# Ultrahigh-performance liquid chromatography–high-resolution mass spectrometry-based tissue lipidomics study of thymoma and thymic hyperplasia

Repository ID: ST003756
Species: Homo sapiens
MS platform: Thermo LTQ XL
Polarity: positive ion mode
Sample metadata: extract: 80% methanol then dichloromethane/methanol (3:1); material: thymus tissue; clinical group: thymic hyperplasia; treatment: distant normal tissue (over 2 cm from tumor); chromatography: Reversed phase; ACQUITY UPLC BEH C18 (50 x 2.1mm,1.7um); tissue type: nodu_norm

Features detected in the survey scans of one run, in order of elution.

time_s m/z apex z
1053 198.669 2.8e3 -
1053 522.353 2.8e3 -
1053 528.306 2.6e3 -
1053 888.874 2.6e3 -
1053 178.159 2.5e3 -
1053 241.448 2.4e3 -
1053 846.291 2.3e3 -
1053 315.360 2.2e3 -
1053 299.305 2.2e3 -
1054 196.768 1.1e4 -
1054 198.658 7.4e3 -
1054 794.623 4.8e3 -
1054 1131.944 4.6e3 -
1054 861.771 3.1e3 -
1054 197.128 3.0e3 -
1055 502.291 5.9e4 1
1055 752.557 2.2e4 1
1055 848.801 3.3e3 -
1055 822.790 2.6e3 -
1055 924.808 2.5e3 -
1055 496.337 2.4e3 -
1056 121.125 6.2e3 -
1056 614.569 2.6e3 -
1057 480.306 5.4e4 1
1057 702.540 1.9e4 1
1057 786.767 1.4e4 1
1057 881.858 4.8e3 -
1057 888.835 3.8e3 1
1058 876.779 4.1e3 -
1059 918.845 2.8e4 1
1059 946.876 1.6e4 1
1059 862.819 6.9e3 -
1059 891.854 4.5e3 -
1059 279.151 2.8e3 -
1061 892.830 4.0e4 1
1061 920.861 2.4e4 1
1061 836.803 5.6e3 1
1061 916.865 2.3e3 -
1062 100.986 2.5e4 -
1062 890.850 3.6e3 -
